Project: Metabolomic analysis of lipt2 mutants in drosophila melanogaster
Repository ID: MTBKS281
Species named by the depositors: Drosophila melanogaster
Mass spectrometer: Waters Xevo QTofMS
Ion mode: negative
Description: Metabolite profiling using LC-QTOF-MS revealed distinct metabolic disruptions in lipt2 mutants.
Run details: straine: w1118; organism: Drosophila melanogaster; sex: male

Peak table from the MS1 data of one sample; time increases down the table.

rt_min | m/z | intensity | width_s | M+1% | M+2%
1.90 | 157.998 | 1.0e1 | 4 | - | -
1.91 | 134.895 | 3.5e1 | 4 | - | -
1.91 | 70.947 | 2.9e1 | 13 | - | -
1.91 | 74.944 | 7.1e0 | 4 | - | -
1.92 | 315.085 | 3.0e1 | 11 | - | -
1.92 | 72.945 | 2.0e1 | 23 | - | -
1.92 | 390.995 | 8.1e0 | 5 | - | -
1.92 | 265.999 | 3.0e0 | 5 | - | -
1.93 | 184.001 | 2.8e1 | 14 | - | -
1.93 | 230.003 | 1.0e1 | 8 | - | -
1.93 | 243.959 | 4.6e0 | 7 | - | -
1.93 | 124.009 | 3.3e0 | 6 | - | -
1.94 | 134.897 | 3.6e1 | 11 | - | -
1.94 | 148.052 | 2.6e1 | 8 | - | -
1.94 | 219.978 | 2.4e1 | 11 | - | -
1.94 | 136.895 | 1.1e1 | 4 | - | -
1.94 | 132.897 | 4.1e0 | 6 | - | -
1.96 | 88.042 | 6.1e0 | 3 | - | -
1.97 | 518.063 | 9.1e0 | 8 | - | -
1.98 | 500.110 | 4.1e0 | 10 | - | -
1.99 | 281.977 | 1.5e1 | 14 | - | -
1.99 | 117.931 | 6.1e0 | 7 | - | -
1.99 | 334.059 | 6.1e0 | 6 | - | -
1.99 | 115.006 | 2.0e0 | 4 | - | -
2.00 | 406.989 | 1.1e1 | 4 | - | -
2.00 | 114.941 | 3.0e0 | 7 | - | -
2.01 | 168.033 | 1.6e1 | 6 | - | -
2.03 | 136.891 | 1.1e1 | 6 | - | -
2.03 | 204.002 | 9.1e0 | 4 | - | -
2.03 | 88.037 | 4.1e0 | 8 | - | -
2.05 | 258.040 | 3.6e1 | 11 | - | -
2.05 | 266.004 | 1.0e1 | 7 | - | -
2.05 | 89.022 | 5.0e0 | 6 | - | -
2.06 | 200.097 | 8.1e0 | 8 | - | -
2.10 | 157.995 | 1.4e1 | 32 | - | -
2.11 | 181.070 | 1.3e1 | 10 | - | -
2.11 | 243.065 | 1.2e1 | 6 | - | -
2.11 | 118.931 | 8.8e0 | 8 | - | -
2.12 | 202.991 | 1.7e1 | 14 | - | -
2.12 | 114.058 | 9.8e0 | 16 | - | -
2.13 | 102.955 | 1.0e1 | 2 | - | -
2.14 | 127.002 | 3.8e1 | 5 | - | -
2.14 | 132.950 | 1.7e1 | 6 | - | -
2.14 | 132.030 | 1.7e1 | 6 | - | -
2.14 | 110.901 | 1.5e1 | 11 | - | -
2.14 | 136.896 | 9.7e0 | 5 | - | -
2.14 | 104.952 | 3.0e0 | 7 | - | -
2.17 | 94.930 | 6.1e0 | 4 | - | -
2.18 | 128.959 | 1.9e1 | 10 | - | -
2.18 | 112.985 | 1.2e1 | 13 | - | -
2.18 | 240.973 | 1.1e1 | 9 | - | -
2.18 | 120.924 | 7.1e0 | 6 | - | -
2.19 | 89.025 | 8.1e0 | 12 | - | -
2.20 | 146.048 | 1.6e1 | 11 | - | -
2.20 | 60.021 | 5.7e0 | 10 | - | -
2.21 | 338.937 | 5.1e0 | 7 | - | -
2.21 | 159.941 | 5.1e0 | 3 | - | -
2.21 | 182.965 | 4.1e0 | 7 | - | -
2.21 | 228.980 | 3.0e0 | 4 | - | -
2.22 | 188.975 | 8.5e0 | 5 | - | -
2.24 | 108.904 | 1.2e1 | 13 | - | -
2.24 | 234.972 | 1.0e1 | 12 | - | -
2.24 | 120.927 | 5.1e0 | 7 | - | -
2.24 | 102.054 | 3.0e0 | 3 | - | -
2.25 | 202.101 | 5.5e0 | 7 | - | -
2.25 | 218.914 | 3.0e0 | 8 | - | -
2.26 | 105.014 | 3.0e0 | 6 | - | -
2.27 | 117.927 | 1.0e1 | 8 | - | -
2.27 | 114.060 | 5.1e0 | 5 | - | -
2.28 | 240.966 | 1.1e1 | 16 | - | -
2.29 | 202.988 | 2.2e1 | 11 | - | -
2.29 | 87.010 | 5.1e0 | 3 | - | -
2.31 | 72.945 | 1.8e1 | 20 | - | -
2.32 | 102.958 | 4.5e0 | 8 | - | -
2.33 | 144.977 | 5.1e0 | 6 | - | -
2.34 | 127.004 | 3.6e1 | 10 | - | -
2.34 | 282.063 | 1.8e1 | 10 | - | -
2.34 | 100.937 | 1.3e1 | 11 | - | -
2.34 | 226.997 | 1.1e1 | 4 | - | -
2.34 | 142.018 | 8.1e0 | 8 | - | -
2.36 | 118.928 | 1.4e1 | 13 | - | -
2.36 | 165.040 | 5.1e0 | 11 | - | -
2.38 | 132.946 | 2.5e1 | 14 | - | -
2.38 | 117.929 | 6.6e0 | 4 | - | -
2.39 | 202.989 | 1.7e1 | 5 | - | -
2.39 | 172.836 | 7.1e0 | 6 | - | -
2.39 | 136.888 | 6.1e0 | 6 | - | -
2.39 | 322.964 | 4.1e0 | 7 | - | -
2.39 | 218.924 | 3.0e0 | 14 | - | -
2.40 | 129.014 | 6.1e0 | 5 | - | -
2.43 | 134.939 | 6.8e0 | 9 | - | -
2.43 | 263.040 | 3.0e0 | 3 | - | -
2.45 | 91.003 | 2.0e0 | 8 | - | -
2.47 | 234.978 | 1.3e1 | 8 | - | -
2.47 | 144.975 | 7.1e0 | 5 | - | -
2.47 | 89.027 | 5.1e0 | 7 | - | -
2.47 | 71.018 | 3.0e0 | 4 | - | -
2.48 | 116.969 | 9.6e0 | 4 | - | -
2.48 | 192.960 | 4.1e0 | 10 | - | -
2.48 | 196.430 | 3.0e0 | 6 | - | -
